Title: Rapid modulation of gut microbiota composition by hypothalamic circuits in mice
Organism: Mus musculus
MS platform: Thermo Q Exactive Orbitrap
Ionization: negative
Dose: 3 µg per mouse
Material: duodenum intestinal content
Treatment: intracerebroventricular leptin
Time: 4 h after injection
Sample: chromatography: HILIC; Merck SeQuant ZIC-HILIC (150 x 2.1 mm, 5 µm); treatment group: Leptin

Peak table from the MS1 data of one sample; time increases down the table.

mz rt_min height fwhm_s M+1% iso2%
346.199 8.28 6.8e4 13 - -
344.219 8.34 6.3e5 13 16 -
332.165 8.34 2.7e5 13 - -
372.214 8.34 2.6e5 10 - -
429.272 8.34 1.2e5 20 - -
629.354 8.34 1.1e5 13 - -
816.578 8.34 6.6e4 13 - -
844.610 8.34 5.4e4 16 - -
213.125 8.39 3.4e5 10 - -
334.177 8.39 2.8e5 16 19 -
776.547 8.39 6.9e4 13 - -
502.268 8.39 4.5e4 20 - -
248.114 8.45 4.7e5 16 - -
144.104 8.45 3.7e5 16 - -
778.563 8.45 3.0e5 13 52 -
188.094 8.45 3.0e5 16 - -
455.248 8.45 1.2e5 19 - -
91.990 8.45 8.0e4 19 - -
140.011 8.45 7.2e4 29 - -
184.075 8.50 4.8e5 16 - -
217.018 8.50 2.7e5 13 - -
90.981 8.50 2.3e5 26 - -
194.113 8.50 2.0e5 13 - -
238.130 8.50 2.0e5 13 - -
182.983 8.50 2.0e5 16 - -
211.094 8.50 1.8e5 13 - -
186.072 8.50 1.6e5 16 - -
182.981 8.50 1.5e5 45 - -
295.609 8.50 1.4e5 19 - -
419.215 8.50 1.1e5 10 - -
195.101 8.50 9.5e4 13 - -
529.285 8.50 4.0e4 16 - -
406.198 8.50 3.6e4 29 - -
415.256 8.55 6.2e5 16 18 -
129.021 8.55 5.8e5 13 - -
119.036 8.55 5.7e5 13 - -
99.010 8.55 4.8e5 13 - -
220.083 8.55 4.5e5 16 - -
486.293 8.55 4.2e5 16 22 -
498.292 8.55 3.9e5 13 - -
